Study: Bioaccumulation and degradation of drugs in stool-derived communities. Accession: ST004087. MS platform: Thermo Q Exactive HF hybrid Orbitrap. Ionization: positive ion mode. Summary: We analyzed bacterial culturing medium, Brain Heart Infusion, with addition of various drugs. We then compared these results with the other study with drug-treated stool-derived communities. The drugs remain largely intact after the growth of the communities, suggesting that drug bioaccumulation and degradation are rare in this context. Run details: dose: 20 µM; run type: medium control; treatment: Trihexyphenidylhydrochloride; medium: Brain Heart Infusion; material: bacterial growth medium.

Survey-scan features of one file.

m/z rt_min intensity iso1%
406.1950 0.54 6.6e5 -
200.0918 0.54 6.3e5 -
344.2277 0.54 5.3e5 -
223.1075 0.54 4.7e5 -
215.1391 0.54 3.8e5 -
128.5138 0.55 4.8e6 -
196.9566 0.55 3.9e6 -
217.9772 0.55 3.8e6 -
175.9827 0.55 2.5e6 -
319.1864 0.55 2.5e6 -
152.0343 0.55 2.1e6 -
169.0608 0.55 2.0e6 -
301.2122 0.55 1.9e6 -
167.0815 0.55 1.6e6 -
453.3071 0.55 1.4e6 28
199.1441 0.55 1.3e6 -
180.1131 0.55 6.5e5 -
300.2017 0.55 6.1e5 -
198.1126 0.55 5.9e5 -
238.1073 0.55 5.7e5 -
194.0813 0.55 3.9e5 -
229.1547 0.55 3.6e5 -
147.0073 0.55 4.6e6 -
365.9029 0.55 2.9e6 -
232.0639 0.55 9.7e5 -
135.4995 0.56 4.2e6 -
287.1965 0.56 3.9e6 -
324.8763 0.56 1.9e6 -
223.9682 0.56 1.6e6 -
178.0896 0.56 4.4e6 -
158.0635 0.56 3.3e6 -
143.9902 0.56 3.1e6 -
165.5011 0.57 4.2e6 -
255.9629 0.57 2.7e6 -
97.0399 0.57 2.4e6 -
246.9312 0.57 2.2e6 -
402.8902 0.58 4.7e6 -
63.0070 0.58 2.9e6 -
64.2396 0.58 9.4e5 -
260.9559 0.58 3.2e6 -
145.9857 0.59 4.4e6 -
145.4892 0.59 2.2e6 -
65.9940 0.59 3.0e6 -
297.9632 0.59 1.5e6 -
62.0190 0.60 4.2e6 -
81.0136 0.60 3.9e6 -
161.0268 0.60 2.8e6 -
134.9564 0.60 1.5e6 -
274.1834 0.60 1.5e6 -
162.0775 0.61 3.2e6 -
373.0072 0.61 2.2e6 -
83.0166 0.61 1.9e6 -
160.0343 0.61 4.7e6 -
81.0041 0.61 2.7e6 -
62.9905 0.62 3.4e6 -
124.0758 0.62 3.4e6 -
197.1286 0.62 1.7e6 -
146.0602 0.63 2.6e6 -
154.0863 0.64 4.1e6 -
157.0700 0.64 4.0e6 -
115.0504 0.64 3.1e6 -
204.1231 0.65 2.6e6 -
173.1285 0.66 3.1e6 -
160.0969 0.66 2.2e6 -
273.1809 0.66 2.2e6 -
305.1704 0.66 4.0e6 -
221.9730 0.66 2.3e6 -
259.1652 0.66 1.7e6 -
292.1036 0.66 1.6e6 -
301.1180 0.67 1.2e6 -
138.0914 0.68 3.3e6 -
186.0761 0.68 1.8e6 -
313.1436 0.68 1.2e6 -
236.9625 0.68 3.6e6 -
339.1373 0.68 2.7e6 -
149.0710 0.68 2.3e6 -
147.0074 0.68 2.0e6 -
108.0446 0.68 1.6e6 -
126.4942 0.69 1.8e6 -
182.1288 0.70 4.9e6 -
167.0815 0.70 3.8e6 -
134.9563 0.70 1.2e6 -
236.0948 0.70 9.9e5 -
196.9566 0.70 2.8e6 -
207.1856 0.70 2.5e6 -
217.9772 0.70 2.3e6 -
241.1696 0.70 1.4e6 -
330.9054 0.70 1.4e6 -
229.1546 0.70 1.4e6 -
204.0868 0.70 1.1e6 -
330.8949 0.71 9.6e5 -
302.2158 0.72 4.4e6 -
155.0815 0.72 3.9e6 -
122.0965 0.72 3.3e6 -
221.9680 0.72 1.3e6 -
213.1022 0.72 1.1e6 -
168.0630 0.73 2.1e6 -
128.0707 0.73 1.7e6 -
303.1488 0.73 6.3e5 -
128.5138 0.73 2.1e6 -
302.2909 0.73 1.4e6 -
263.9986 0.73 1.3e6 -
208.0970 0.73 1.1e6 -
288.1346 0.73 1.1e6 -
79.0333 0.74 4.6e6 -
117.0059 0.74 3.0e6 -
201.1234 0.74 1.2e6 -
296.1350 0.74 1.1e6 -
511.2551 0.74 9.2e5 -
220.9759 0.75 1.8e6 -
114.0551 0.75 1.5e6 -
156.0654 0.75 2.7e6 -
174.0761 0.75 2.2e6 -
159.1128 0.75 1.1e6 -
98.0603 0.77 4.8e6 -
169.0760 0.77 3.4e6 -
183.9889 0.77 1.2e6 -
206.1734 0.77 1.1e6 -
358.0568 0.77 1.1e6 -
180.1018 0.77 9.2e5 -
291.1342 0.77 6.9e5 -
227.1542 0.78 3.2e6 -
158.0812 0.78 2.0e6 -
328.9150 0.78 1.6e6 -
291.1548 0.78 1.1e6 -
247.1081 0.78 5.6e5 -
60.0449 0.79 3.4e6 -
176.0917 0.79 2.1e6 -
186.9809 0.79 1.7e6 -
113.9639 0.79 1.6e6 -
261.1450 0.79 1.0e6 -
181.9882 0.79 8.1e5 -
141.0739 0.79 8.0e5 -
76.0628 0.79 6.4e5 -
205.1699 0.79 4.2e6 -
98.5123 0.79 3.1e6 -
159.9691 0.79 2.3e6 -
284.2367 0.79 2.0e6 -
317.0297 0.79 1.7e6 -
257.1495 0.79 1.6e6 -
219.1625 0.79 1.4e6 -
139.9879 0.79 1.2e6 -
255.1336 0.79 9.4e5 -
425.9726 0.79 7.7e5 -
280.0426 0.79 7.1e5 -
301.7755 0.79 6.0e5 -
139.9633 0.79 4.8e5 -
300.7807 0.80 3.7e6 -
303.7253 0.80 3.7e6 -
185.0969 0.80 3.6e6 -
138.9953 0.80 2.5e6 -
63.9982 0.80 2.3e6 -
303.7356 0.80 1.2e6 -
287.8885 0.80 1.0e6 -
321.0688 0.80 1.0e6 -
301.2400 0.80 8.0e5 -
89.5071 0.80 5.9e5 -
110.0651 0.81 1.7e6 -
437.1166 0.81 1.7e6 -
336.1887 0.81 1.1e6 -
303.1571 0.81 1.1e6 -
168.1132 0.81 1.0e6 -
184.9855 0.81 3.4e6 -
166.1420 0.81 3.4e6 -
130.0863 0.81 1.9e6 -
200.9957 0.81 1.6e6 -
180.9898 0.81 1.5e6 -
423.1019 0.81 1.3e6 -
113.0348 0.81 1.0e6 -
168.0656 0.81 7.3e5 -
194.1036 0.81 6.5e5 -
187.1078 0.82 8.0e5 -
493.2662 0.83 1.1e6 -
110.0203 0.83 4.9e6 -
299.0328 0.83 1.6e6 -
116.1435 0.83 1.6e6 -
115.0868 0.83 1.5e6 -
266.1654 0.83 1.4e6 -
271.1652 0.83 1.3e6 -
466.1406 0.83 1.2e6 -
129.0660 0.83 8.3e5 -
328.1770 0.83 7.4e5 -
214.1072 0.83 4.6e5 -
464.1277 0.83 4.5e5 -
252.1344 0.83 4.1e5 -
344.2182 0.84 3.1e6 20
197.1108 0.84 2.9e6 -
118.0653 0.84 2.0e6 -
245.1497 0.84 1.9e6 -
277.1396 0.84 1.7e6 -
285.0167 0.84 1.2e6 -
192.0767 0.84 7.6e5 -
279.1335 0.84 6.4e5 -
224.0116 0.84 5.8e5 -
153.1022 0.84 5.7e5 -
140.9957 0.84 5.4e5 -
241.1182 0.84 5.1e5 -
95.0607 0.84 4.8e5 -
179.0790 0.84 4.3e5 -
235.1076 0.84 3.5e5 -
307.1651 0.84 3.5e5 -
112.0181 0.84 3.3e5 -
126.0551 0.85 2.1e6 -
266.0902 0.85 9.2e5 -
326.0433 0.85 8.6e5 -
254.1500 0.85 7.5e5 -
252.0843 0.85 4.1e5 -
99.0556 0.85 3.4e6 -
255.1704 0.85 5.9e5 -
360.0674 0.85 4.8e5 -
515.2862 0.85 3.5e5 -
398.0216 0.86 1.1e6 -
192.0689 0.86 1.0e6 -
169.0971 0.86 9.4e5 -
480.1545 0.86 8.9e5 35
280.0371 0.86 6.7e5 -
130.1591 0.86 5.6e5 -
239.1025 0.86 3.9e5 -
509.1809 0.87 1.2e6 -
477.2436 0.87 1.2e6 23
74.5246 0.87 6.9e5 -
579.1421 0.87 3.8e5 -
252.1495 0.87 1.5e6 -
74.5233 0.87 9.3e5 -
305.1131 0.87 4.9e5 -
525.2234 0.87 3.5e5 -
79.0349 0.88 1.3e6 -
268.1654 0.88 1.3e6 -
177.1386 0.88 1.1e6 -
455.2613 0.88 1.0e6 34
491.2587 0.88 7.2e5 -
481.1382 0.88 4.7e5 -
360.0185 0.88 3.8e5 -
224.1028 0.88 3.6e5 -
594.1416 0.88 3.4e5 -
136.0618 0.89 4.6e6 8
99.0556 0.89 3.1e6 -
170.0812 0.89 1.9e6 14
323.0800 0.89 1.9e6 13
79.0346 0.89 1.8e6 -
172.0968 0.89 1.6e6 -
245.0937 0.89 1.4e6 13
152.0706 0.89 1.2e6 -
328.0590 0.89 1.2e6 -
233.1032 0.89 9.0e5 -
209.1284 0.89 8.5e5 -
337.1395 0.89 6.6e5 -
139.0866 0.89 5.7e5 -
149.0233 0.89 5.4e5 -
180.1018 0.89 4.9e5 -
369.0856 0.89 4.6e5 -
270.1810 0.89 4.4e5 -
288.1917 0.89 3.9e5 -
183.0951 0.89 3.4e6 -
74.0969 0.89 3.2e6 -
257.1648 0.89 1.8e6 21
186.1105 0.89 1.4e6 -
141.1022 0.89 8.5e5 -
223.1805 0.89 6.5e5 -
113.1075 0.89 6.3e5 -
218.1539 0.89 4.6e5 -
467.2865 0.89 4.2e5 -
339.0830 0.89 4.2e5 -
141.9834 0.89 4.1e5 -
152.1434 0.89 4.1e5 -
152.1303 0.89 3.2e5 -
243.1486 0.90 4.3e6 26
470.2612 0.90 1.8e6 21
539.2393 0.90 8.3e5 -
274.1186 0.90 7.9e5 -
469.2773 0.90 6.8e5 -
589.3339 0.90 3.9e5 -
171.0764 0.90 3.6e5 -
152.1202 0.90 3.2e5 -
114.0552 0.91 3.6e6 7
105.0701 0.91 8.6e5 -
375.0674 0.91 5.9e5 -
154.1590 0.91 5.6e5 -
523.1965 0.91 4.3e5 -
179.0450 0.91 3.8e5 -
237.1344 0.91 3.6e5 -
338.0798 0.91 2.8e6 -
131.0816 0.91 2.2e6 -
524.1804 0.91 9.8e5 24
227.1390 0.91 8.4e5 -
284.1006 0.92 5.7e5 -
127.0503 0.92 5.6e5 -
128.0707 0.92 5.2e5 -
485.2600 0.92 3.7e5 -
305.1607 0.92 3.6e5 -
379.1061 0.93 7.7e5 -
539.1793 0.93 7.0e5 -
538.1960 0.93 6.5e5 -
242.0425 0.93 3.2e5 -
261.1269 0.93 4.1e6 -
204.0867 0.93 4.1e6 10
282.1197 0.93 2.2e6 11
238.1337 0.93 1.8e6 -
210.1144 0.93 1.5e6 -
215.0697 0.93 1.1e6 -
249.1345 0.93 1.1e6 -
199.0869 0.93 7.7e5 -
323.1270 0.93 5.1e5 -
487.2583 0.93 4.6e5 -
153.0633 0.93 4.0e5 -
209.1179 0.93 3.8e5 -
310.1144 0.93 3.7e5 -
214.0736 0.93 3.3e5 -
209.1648 0.94 1.6e6 -
238.1186 0.94 1.1e6 -
201.9909 0.94 1.1e6 -
342.0747 0.94 8.4e5 -
139.1230 0.94 6.2e5 -
266.0516 0.94 5.2e5 -
216.0768 0.94 4.3e5 -
177.1022 0.94 4.3e5 -
226.0120 0.94 3.6e5 -
231.1491 0.94 3.3e5 -
389.1003 0.94 3.2e5 -
144.0808 0.95 5.5e5 -
193.0877 0.95 4.8e5 -
156.1019 0.95 3.2e5 -
168.0655 0.96 5.2e5 -
116.0708 0.96 3.2e6 5
294.1182 0.96 3.1e6 12
192.0878 0.96 7.9e5 -
516.1637 0.96 5.9e5 -
175.1230 0.96 5.3e5 -
200.1393 0.96 5.3e5 -
337.0958 0.96 5.1e5 -
265.1176 0.96 5.0e5 -
270.0949 0.96 4.9e5 -
226.0685 0.97 1.9e6 10
158.1176 0.97 9.9e5 -
285.0168 0.97 9.3e5 -
163.0866 0.97 9.1e5 -
283.1086 0.97 7.1e5 -
326.0435 0.97 6.7e5 -
314.0433 0.97 3.6e5 -
501.1644 0.97 3.5e5 -
331.9151 0.97 3.3e5 -
315.0636 0.97 1.0e6 -
493.1479 0.97 6.6e5 -
407.1965 0.97 6.1e5 -
162.0761 0.97 4.6e5 -
164.0706 0.97 4.5e5 -
204.1231 0.98 4.2e6 10
433.2422 0.98 2.3e6 25
505.2747 0.98 1.2e6 19
515.1801 0.98 8.0e5 26
223.1440 0.98 7.0e5 -
258.0739 0.98 6.1e5 -
280.0379 0.98 4.1e5 -
190.1074 0.99 3.8e6 8
182.0812 0.99 3.2e6 -
259.1652 0.99 1.1e6 -
202.1074 0.99 9.0e5 -
60.5368 0.99 8.0e5 -
269.1495 0.99 7.9e5 -
483.2929 0.99 7.5e5 23
485.2765 0.99 4.8e5 -
551.1562 0.99 3.7e5 -
385.2444 0.99 3.3e5 -
537.2119 0.99 3.3e5 -
129.0659 0.99 8.8e5 -
107.0606 0.99 4.6e5 -
265.0004 0.99 4.5e5 -
313.1758 0.99 3.7e5 -
197.1285 1.00 2.8e6 11
280.1058 1.00 2.1e6 -
300.1918 1.00 1.2e6 -
414.0959 1.00 8.9e5 -
144.1019 1.00 8.3e5 -
151.0424 1.00 7.5e5 -
483.2429 1.00 5.8e5 -
60.5378 1.00 5.6e5 -
173.0921 1.00 5.4e5 -
164.0740 1.00 4.5e5 -
273.0168 1.00 4.0e5 -
412.2638 1.01 4.2e6 -
169.0794 1.01 2.3e6 -
85.0400 1.01 1.3e6 -
144.0655 1.01 7.2e5 -
287.2077 1.01 6.3e5 -
133.0318 1.01 5.8e5 -
371.0539 1.01 5.7e5 -
413.1117 1.01 4.5e5 -
121.0762 1.01 3.2e5 -
398.0645 1.02 1.4e6 19
186.0954 1.02 1.0e6 -
146.0812 1.02 5.0e5 -
455.1225 1.02 4.5e5 -
100.0396 1.02 4.4e5 -
470.1697 1.02 4.0e5 -
183.0845 1.02 3.3e5 -
154.9902 1.02 1.6e6 -
205.0642 1.02 1.1e6 -
224.1182 1.02 9.3e5 -
265.1910 1.02 9.3e5 21
249.1234 1.02 8.9e5 -
